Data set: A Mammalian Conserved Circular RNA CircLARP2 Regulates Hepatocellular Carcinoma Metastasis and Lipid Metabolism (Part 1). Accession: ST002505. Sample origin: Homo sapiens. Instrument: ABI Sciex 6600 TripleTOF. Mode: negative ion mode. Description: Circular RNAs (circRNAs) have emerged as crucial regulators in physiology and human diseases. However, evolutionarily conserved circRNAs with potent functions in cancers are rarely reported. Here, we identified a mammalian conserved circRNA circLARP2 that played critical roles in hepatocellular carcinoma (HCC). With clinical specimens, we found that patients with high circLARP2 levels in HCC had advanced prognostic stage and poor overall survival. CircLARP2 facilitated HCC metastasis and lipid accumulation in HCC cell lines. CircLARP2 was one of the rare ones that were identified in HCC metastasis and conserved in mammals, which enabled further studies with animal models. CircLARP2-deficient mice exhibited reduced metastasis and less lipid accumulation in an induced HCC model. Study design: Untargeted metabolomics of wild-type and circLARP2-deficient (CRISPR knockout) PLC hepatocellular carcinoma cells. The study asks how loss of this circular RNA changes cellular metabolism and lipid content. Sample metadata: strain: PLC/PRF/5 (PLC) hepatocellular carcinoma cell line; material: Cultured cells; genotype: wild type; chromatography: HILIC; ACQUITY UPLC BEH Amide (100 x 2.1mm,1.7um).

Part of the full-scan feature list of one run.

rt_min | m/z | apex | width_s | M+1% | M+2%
13.29 | 912.6338 | 4.5e5 | 12 | - | -
13.29 | 874.6576 | 4.1e5 | 18 | - | -
13.29 | 980.6195 | 1.5e5 | 10 | - | -
13.29 | 836.5835 | 1.3e5 | 10 | 56 | -
13.29 | 876.6624 | 9.7e4 | 12 | - | -
13.31 | 768.5944 | 9.4e5 | 9 | 51 | 14
13.31 | 784.6248 | 2.0e5 | 12 | - | -
13.31 | 1673.3735 | 1.7e5 | 8 | 32 | -
13.31 | 1201.8358 | 1.4e5 | 9 | 88 | -
13.31 | 859.6298 | 1.4e5 | 16 | - | -
13.31 | 1655.3572 | 1.3e5 | 8 | 121 | 56
13.31 | 834.6207 | 1.0e5 | 14 | - | -
13.31 | 1645.3217 | 9.6e4 | 5 | - | -
13.33 | 877.7059 | 4.4e5 | 9 | 43 | 17
13.33 | 1043.6258 | 3.3e5 | 11 | - | -
13.33 | 929.6425 | 2.4e5 | 8 | 81 | -
13.33 | 885.7118 | 1.6e5 | 12 | - | -
13.33 | 230.9563 | 1.4e5 | 41 | - | -
13.33 | 845.2396 | 1.2e5 | 8 | - | -
13.34 | 835.6506 | 7.0e5 | 8 | 49 | 39
13.34 | 975.6375 | 6.0e5 | 8 | 61 | 19
13.34 | 1646.3586 | 4.4e5 | 6 | 130 | 59
13.34 | 894.6622 | 3.6e5 | 10 | 70 | -
13.34 | 862.6687 | 3.2e5 | 10 | 63 | 39
13.34 | 1168.7996 | 2.7e5 | 6 | 67 | -
13.34 | 1714.3456 | 2.6e5 | 6 | 83 | 58
13.34 | 997.6270 | 1.3e5 | 10 | - | -
13.34 | 1027.6462 | 9.3e4 | 8 | 84 | -
13.36 | 1049.6431 | 4.9e5 | 8 | 57 | 18
13.36 | 903.6381 | 3.0e5 | 10 | 67 | 48
13.36 | 898.5981 | 2.4e5 | 6 | 56 | -
13.36 | 1111.6128 | 2.2e5 | 10 | 51 | -
13.36 | 959.6599 | 1.9e5 | 8 | 66 | 37
13.36 | 1117.6290 | 1.7e5 | 10 | 67 | -
13.36 | 971.6234 | 1.7e5 | 8 | 60 | 50
13.36 | 990.6018 | 1.4e5 | 8 | 56 | -
13.36 | 998.6385 | 1.3e5 | 10 | 33 | -
13.36 | 714.6294 | 1.1e5 | 5 | - | -
13.36 | 1179.6007 | 9.5e4 | 6 | - | -
13.38 | 1211.7955 | 3.9e5 | 8 | 75 | 61
13.38 | 1357.7997 | 3.5e5 | 6 | 79 | 37
13.38 | 858.6274 | 2.5e5 | 15 | - | -
13.38 | 1044.6298 | 2.1e5 | 10 | 35 | -
13.38 | 1243.8060 | 1.8e5 | 8 | 72 | 44
13.38 | 1238.8182 | 1.3e5 | 8 | 79 | -
13.38 | 1279.7833 | 1.2e5 | 6 | 58 | -
13.38 | 1351.7812 | 1.1e5 | 7 | - | -
13.38 | 1305.7807 | 1.1e5 | 7 | 80 | -
13.38 | 1425.7883 | 9.9e4 | 6 | 87 | -
13.40 | 1274.8011 | 7.3e5 | 7 | 62 | 28
13.40 | 1160.8083 | 4.8e5 | 7 | 65 | 28
13.40 | 716.6236 | 2.1e5 | 11 | - | -
13.40 | 1196.7863 | 1.9e5 | 8 | - | -
13.42 | 656.5794 | 3.1e5 | 6 | - | -
13.42 | 1342.7906 | 2.2e5 | 7 | - | -
13.42 | 888.6336 | 1.6e5 | 7 | - | -
13.42 | 813.6690 | 1.5e5 | 8 | - | -
13.42 | 760.6271 | 1.1e5 | 5 | - | -
13.43 | 780.5941 | 4.9e5 | 7 | 52 | -
13.43 | 683.5980 | 3.9e5 | 6 | - | -
13.43 | 620.6011 | 3.8e5 | 6 | 42 | -
13.43 | 734.5945 | 2.3e5 | 6 | 51 | -
13.43 | 833.6180 | 1.5e5 | 20 | - | -
13.45 | 696.6182 | 6.8e5 | 6 | 44 | 13
13.45 | 1319.7787 | 2.0e5 | 10 | - | -
13.45 | 1232.7620 | 1.4e5 | 8 | 52 | -
13.45 | 650.6113 | 1.4e5 | 6 | - | -
13.45 | 682.6379 | 1.2e5 | 5 | - | -
13.45 | 728.6431 | 1.2e5 | 4 | - | -
13.45 | 1286.7361 | 1.2e5 | 8 | - | -
13.45 | 401.0793 | 1.2e5 | 46 | - | -
13.47 | 206.9729 | 1.1e6 | 59 | - | -
13.47 | 810.6860 | 9.9e5 | 6 | 56 | -
13.47 | 873.6800 | 7.6e5 | 8 | 46 | -
13.47 | 657.5815 | 6.5e5 | 6 | 53 | 9
13.47 | 637.5911 | 5.7e5 | 7 | 39 | -
13.47 | 594.5853 | 5.4e5 | 7 | 59 | -
13.47 | 924.6784 | 5.0e5 | 7 | 56 | 32
13.47 | 630.5621 | 3.6e5 | 6 | 56 | 39
13.47 | 1398.8972 | 2.9e5 | 7 | - | -
13.47 | 1294.7718 | 2.5e5 | 7 | 82 | -
13.47 | 1233.7021 | 2.4e5 | 8 | 60 | -
13.47 | 311.0209 | 1.6e5 | 6 | - | -
13.47 | 1255.7427 | 1.2e5 | 8 | - | -
13.47 | 970.6706 | 1.0e5 | 5 | - | -
13.49 | 1197.7891 | 1.1e6 | 8 | 72 | 25
13.49 | 1264.7570 | 9.1e5 | 8 | 81 | 43
13.49 | 1202.7802 | 8.9e5 | 9 | 73 | 32
13.49 | 1310.7567 | 7.8e5 | 8 | 75 | 32
13.49 | 872.6825 | 6.2e5 | 18 | - | -
13.49 | 848.6211 | 4.0e5 | 7 | 40 | -
13.49 | 708.5767 | 2.6e5 | 5 | 41 | -
13.49 | 1401.7333 | 2.3e5 | 11 | - | -
13.49 | 988.7040 | 2.1e5 | 11 | 82 | -
13.49 | 1034.7416 | 1.7e5 | 8 | - | -
13.49 | 900.7173 | 1.7e5 | 9 | 71 | -
13.49 | 1218.7498 | 1.5e5 | 8 | 51 | -
13.49 | 806.5861 | 1.2e5 | 13 | - | -
13.49 | 1301.6936 | 1.1e5 | 9 | 76 | -
13.51 | 844.6871 | 2.4e5 | 6 | - | -
13.51 | 890.6972 | 1.6e5 | 6 | - | -
13.51 | 1749.6977 | 1.3e5 | 4 | - | -
13.51 | 893.6739 | 1.3e5 | 7 | - | -
13.51 | 379.2699 | 1.1e5 | 38 | - | -
13.51 | 792.5426 | 9.7e4 | 7 | - | -
13.52 | 664.6274 | 1.1e6 | 7 | 47 | 12
13.52 | 784.6704 | 7.2e5 | 6 | 48 | -
13.52 | 1384.7618 | 5.7e5 | 11 | 72 | 33
13.52 | 1238.7563 | 5.5e5 | 9 | 86 | 58
13.52 | 727.6239 | 5.0e5 | 7 | 54 | -
13.52 | 1332.7398 | 4.6e5 | 10 | 87 | 48
13.52 | 1385.8901 | 3.8e5 | 7 | 76 | 44
13.52 | 1270.7681 | 3.5e5 | 9 | 71 | 37
13.52 | 1378.7469 | 3.1e5 | 9 | 85 | 33
13.52 | 256.9559 | 2.9e5 | 53 | - | -
13.52 | 1306.7422 | 2.1e5 | 11 | 74 | 49
13.52 | 754.6588 | 1.6e5 | 6 | 62 | -
13.52 | 786.6427 | 1.5e5 | 9 | - | -
13.52 | 1452.7475 | 1.3e5 | 11 | 78 | -
13.52 | 1339.8884 | 1.2e5 | 6 | - | -
13.52 | 1254.7392 | 1.0e5 | 8 | - | -
13.54 | 700.6045 | 5.4e5 | 7 | - | -
13.54 | 701.6081 | 4.0e5 | 7 | 64 | 29
13.54 | 778.6211 | 3.3e5 | 7 | 48 | -
13.54 | 898.6615 | 2.9e5 | 7 | 68 | -
13.54 | 1400.7251 | 2.5e5 | 10 | - | -
13.54 | 822.6503 | 2.1e5 | 14 | - | -
13.54 | 1338.7553 | 2.0e5 | 9 | 61 | -
13.54 | 789.5515 | 1.1e5 | 31 | - | -
13.54 | 1374.7310 | 1.1e5 | 9 | - | -
13.54 | 1468.7174 | 9.4e4 | 11 | - | -
13.56 | 746.5951 | 1.1e6 | 6 | 47 | 10
13.56 | 896.6787 | 1.0e6 | 9 | 61 | -
13.56 | 922.6975 | 5.4e5 | 12 | 59 | -
13.56 | 914.6498 | 4.6e5 | 7 | 46 | -
13.56 | 722.6336 | 4.1e5 | 7 | 54 | -
13.56 | 792.5830 | 3.7e5 | 7 | 69 | -
13.56 | 760.5151 | 3.1e5 | 8 | 41 | -
13.56 | 717.6185 | 1.8e5 | 7 | 46 | -
13.56 | 964.6632 | 1.2e5 | 6 | 69 | -
13.57 | 684.6183 | 6.4e5 | 8 | 44 | 12
13.57 | 962.6901 | 4.3e5 | 7 | 59 | -
13.57 | 1016.7354 | 3.3e5 | 8 | 74 | -
13.57 | 638.6130 | 2.7e5 | 9 | 32 | -
13.57 | 925.6661 | 1.5e5 | 9 | - | -
13.57 | 787.6458 | 9.4e4 | 9 | - | -
13.59 | 248.9614 | 8.7e5 | 10 | - | -
13.59 | 304.9151 | 4.2e5 | 12 | - | -
13.59 | 812.6211 | 3.2e5 | 9 | 50 | -
13.59 | 1006.7448 | 3.1e5 | 6 | 60 | -
13.59 | 660.5966 | 2.9e5 | 5 | 47 | -
13.59 | 311.1698 | 1.7e5 | 54 | - | -
13.59 | 982.6364 | 1.4e5 | 9 | - | -
13.59 | 372.9029 | 1.4e5 | 9 | - | -
13.59 | 288.9375 | 1.4e5 | 12 | - | -
13.59 | 862.6338 | 1.2e5 | 5 | - | -
13.59 | 674.5890 | 1.2e5 | 6 | - | -
13.59 | 885.6781 | 1.2e5 | 5 | - | -
13.59 | 306.9201 | 1.1e5 | 9 | - | -
13.59 | 238.9323 | 1.0e5 | 10 | - | -
13.59 | 362.9424 | 9.9e4 | 7 | - | -
13.59 | 232.9152 | 9.8e4 | 11 | - | -
13.61 | 730.5789 | 1.1e6 | 7 | 48 | -
13.61 | 242.9442 | 1.0e6 | 12 | - | -
13.61 | 310.9322 | 6.7e5 | 10 | - | -
13.61 | 316.9491 | 6.1e5 | 9 | - | -
13.61 | 378.9198 | 4.9e5 | 10 | - | -
13.61 | 822.6872 | 4.9e5 | 6 | 63 | 21
13.61 | 936.6799 | 4.1e5 | 7 | 60 | -
13.61 | 203.0603 | 3.4e5 | 17 | - | -
13.61 | 708.6180 | 2.9e5 | 11 | 61 | -
13.61 | 384.9368 | 2.9e5 | 9 | - | -
13.61 | 662.6122 | 2.3e5 | 10 | 55 | -
13.61 | 446.9076 | 2.0e5 | 9 | - | -
13.61 | 452.9248 | 1.6e5 | 9 | - | -
13.61 | 226.9665 | 1.5e5 | 20 | - | -
13.61 | 934.6552 | 1.5e5 | 7 | 73 | -
13.61 | 325.1854 | 1.4e5 | 59 | - | -
13.61 | 440.8903 | 1.3e5 | 9 | - | -
13.61 | 1004.6659 | 1.3e5 | 9 | - | -
13.61 | 872.5691 | 1.3e5 | 16 | 45 | -
13.61 | 294.9543 | 1.1e5 | 10 | - | -
13.61 | 514.8950 | 1.1e5 | 7 | - | -
13.61 | 218.9826 | 1.1e5 | 11 | - | -
13.61 | 960.7397 | 1.1e5 | 7 | 60 | -
13.61 | 861.6642 | 9.9e4 | 4 | - | -
13.61 | 1074.7341 | 9.8e4 | 4 | - | -
13.63 | 866.6684 | 8.3e5 | 12 | 67 | -
13.63 | 892.5694 | 6.2e5 | 9 | 51 | 16
13.63 | 886.5525 | 2.7e5 | 8 | 55 | 17
13.63 | 960.5569 | 2.6e5 | 9 | 60 | -
13.63 | 850.5971 | 2.5e5 | 14 | 54 | -
13.63 | 798.5665 | 2.2e5 | 7 | 47 | -
13.63 | 814.5519 | 2.1e5 | 9 | 66 | 32
13.63 | 1465.8807 | 1.6e5 | 6 | 61 | 37
13.63 | 1028.5449 | 1.4e5 | 7 | - | -
13.63 | 898.6924 | 1.4e5 | 9 | 36 | -
13.63 | 841.5727 | 1.3e5 | 7 | - | -
13.63 | 1022.5290 | 1.2e5 | 6 | 56 | -
13.63 | 698.5888 | 9.9e4 | 5 | - | -
